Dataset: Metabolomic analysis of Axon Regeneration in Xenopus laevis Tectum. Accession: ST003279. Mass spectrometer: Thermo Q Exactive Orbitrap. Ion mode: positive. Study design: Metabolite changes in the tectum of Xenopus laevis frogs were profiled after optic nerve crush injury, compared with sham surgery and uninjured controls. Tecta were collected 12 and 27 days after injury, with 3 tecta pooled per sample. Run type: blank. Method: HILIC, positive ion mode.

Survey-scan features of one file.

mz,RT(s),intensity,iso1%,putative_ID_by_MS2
105.1102,4,1.2e6,-,
284.3296,6,1.6e7,21,
104.1069,6,3.3e6,-,
304.2982,6,1.9e6,23,C21H38N [M]+
332.3293,6,1.9e6,24,
167.1535,6,1.7e6,9,C10H19N2+
256.2985,6,1.6e6,18,
298.3088,6,1.2e6,19,
146.1168,6,9.6e5,8,
279.0919,6,8.5e5,19,
113.1071,6,7.2e5,7,
282.3141,6,5.8e5,18,
263.0875,6,5.1e5,19,
300.3245,6,5.0e5,20,
217.1036,6,4.5e5,8,
352.1805,6,4.5e5,25,
104.1073,8,7.6e5,-,
284.3297,11,1.3e7,21,C19H42N+
104.1069,11,4.1e6,0,
304.2983,11,1.5e6,22,C21H38N [M]+
332.3294,11,1.4e6,25,
86.0966,11,1.3e6,-,
74.0968,11,1.3e6,-,
256.2985,11,1.2e6,18,
298.3089,11,1.0e6,20,
102.0913,11,7.0e5,-,
282.3142,11,5.0e5,17,
279.0920,11,4.5e5,20,
300.3245,11,4.1e5,17,
104.1070,15,1.6e6,-,
104.1069,16,3.0e6,-,
86.0966,16,5.2e5,-,
104.1068,18,1.5e7,5,
74.0968,18,2.8e6,-,
284.3296,19,2.1e7,21,C19H42N+
304.2982,19,2.3e6,21,
167.1535,19,2.2e6,11,
332.3293,19,2.2e6,25,
256.2985,19,2.1e6,17,
146.1169,19,1.5e6,7,C7H16NO2+
298.3089,19,1.5e6,20,
113.1071,19,1.2e6,7,
279.0919,19,1.0e6,19,
282.3142,19,8.1e5,19,
300.3245,19,6.5e5,18,
263.0876,19,5.8e5,15,
352.1806,19,5.0e5,24,
139.1223,19,4.9e5,7,
217.1036,19,4.9e5,8,
233.2001,19,4.2e5,16,
104.1069,20,5.2e6,15,
105.0422,21,4.9e5,4,
284.3295,25,3.4e7,21,C19H42N+
104.1068,25,2.7e7,5,
304.2981,25,3.6e6,22,C21H38N [M]+
332.3293,25,3.6e6,24,
298.3088,25,2.3e6,20,
279.0918,25,2.0e6,18,
282.3140,25,1.2e6,19,
88.1122,25,1.1e6,6,
300.3244,25,9.7e5,19,
263.0875,25,8.4e5,16,
360.3604,25,6.8e5,23,
233.2000,25,6.6e5,15,
353.1434,25,5.9e5,26,
257.3017,25,5.7e5,8,
352.1806,25,5.6e5,-,
318.2905,25,5.3e5,18,
217.1036,25,5.3e5,8,
125.1069,25,5.1e5,-,
305.1553,25,5.1e5,14,
273.1657,25,4.5e5,-,
102.1277,25,4.4e5,5,
118.1223,25,4.4e5,-,
261.1295,25,4.3e5,8,
111.0915,25,4.1e5,-,
74.0968,27,2.9e6,-,
86.0966,27,1.4e6,-,
102.0913,27,7.8e5,-,
104.1070,31,9.0e5,-,
86.0966,36,1.7e6,-,
284.3297,36,2.1e7,20,C19H42N+
104.1069,36,5.2e6,8,
74.0968,36,4.9e6,5,
304.2982,36,2.5e6,21,C21H38N [M]+
332.3294,36,2.4e6,25,
256.2985,36,1.8e6,18,
298.3089,36,1.3e6,18,
279.0919,36,1.3e6,19,
167.1535,36,1.1e6,11,
352.1806,36,1.1e6,24,
102.0913,36,9.4e5,9,
146.1169,36,7.2e5,8,C7H16NO2+
113.1071,36,6.9e5,7,
263.0876,36,5.2e5,18,
300.3245,36,5.1e5,20,
282.3141,36,4.7e5,20,
324.1495,36,4.6e5,18,
360.3605,36,4.5e5,27,
353.1435,36,4.4e5,25,
233.2001,36,4.1e5,17,
344.2261,36,4.0e5,15,C14H30O8 [M+NH4]+
105.0422,38,7.3e5,4,
83.0606,38,5.6e5,5,
74.0968,39,3.8e6,6,
88.1122,39,7.3e5,5,
284.3297,44,4.1e7,21,C19H42N+
104.1069,44,1.4e7,6,
74.0968,44,7.3e6,4,
304.2983,44,4.7e6,22,C21H38N [M]+
332.3294,44,4.6e6,25,
256.2986,44,4.0e6,17,
298.3089,44,2.9e6,20,
279.0920,44,2.1e6,18,
105.0422,44,1.4e6,4,
282.3142,44,1.3e6,18,
300.3245,44,1.2e6,19,
352.1806,44,1.1e6,24,
263.0876,44,1.1e6,16,
83.0606,44,9.9e5,4,
360.3606,44,8.8e5,22,
217.1037,44,7.5e5,8,
318.2906,44,7.4e5,17,
233.2001,44,7.4e5,12,
353.1436,44,6.8e5,30,
125.1069,44,6.5e5,7,
139.1224,44,6.1e5,10,
305.1555,44,5.5e5,14,
273.1659,44,5.4e5,11,
261.1296,44,5.3e5,10,
324.1495,44,4.9e5,17,
300.2002,44,4.7e5,-,
79.9900,44,4.2e5,-,
132.1014,44,4.1e5,-,
118.0860,44,4.0e5,-,
118.1224,44,4.0e5,-,
104.1068,49,1.5e7,-,
167.1534,49,1.7e6,10,
146.1168,49,1.5e6,6,C7H16NO2+
113.1071,49,1.3e6,6,
279.0918,49,1.3e6,17,
282.3141,49,7.3e5,20,
86.0966,49,6.8e5,-,
139.1223,49,4.2e5,-,
105.1102,52,8.8e5,-,
74.0968,52,2.1e6,-,
102.0913,52,9.6e5,-,
105.0423,53,4.2e5,-,
279.0920,56,9.1e5,-,
113.1071,56,7.0e5,-,
167.1535,57,1.1e6,10,
146.1169,57,8.7e5,7,
263.0876,57,4.5e5,17,
284.3297,59,2.3e7,21,C19H42N+
104.1069,59,6.4e6,10,
304.2983,59,2.8e6,22,C21H38N [M]+
332.3294,59,2.7e6,23,
256.2986,59,2.1e6,18,
298.3089,59,1.4e6,20,
113.1071,59,8.6e5,-,
300.3245,59,5.7e5,19,
360.3605,59,5.2e5,26,
233.2001,59,4.9e5,16,
318.2906,59,4.4e5,-,
282.3142,59,4.4e5,20,
125.1069,59,4.3e5,-,
74.0968,60,3.9e6,5,
88.1122,60,9.5e5,5,
83.0606,60,7.4e5,-,
284.3295,64,5.7e7,20,C19H42N+
104.1069,64,8.2e6,6,
304.2981,64,6.8e6,22,C21H38N [M]+
332.3292,64,6.5e6,24,
256.2984,64,5.5e6,18,
298.3088,64,3.7e6,21,
167.1534,64,3.0e6,11,
146.1168,64,2.6e6,7,
74.0968,64,2.5e6,5,
86.0966,64,2.3e6,6,
113.1071,64,2.1e6,6,
279.0919,64,2.0e6,18,
102.0913,64,1.5e6,6,
300.3244,64,1.5e6,21,
282.3141,64,1.4e6,19,
360.3604,64,1.2e6,25,
233.2000,64,1.1e6,17,
263.0875,64,1.1e6,16,
105.0422,64,1.1e6,3,
318.2904,64,1.1e6,17,
125.1069,64,9.4e5,7,
139.1223,64,8.0e5,7,
321.2195,64,7.6e5,25,
217.1036,64,7.2e5,8,
305.1553,64,6.9e5,11,
228.2674,64,6.4e5,15,
353.1433,64,6.3e5,26,
261.1295,64,5.9e5,10,
346.3085,64,5.5e5,23,
273.1658,64,5.4e5,12,
344.2260,64,5.3e5,14,
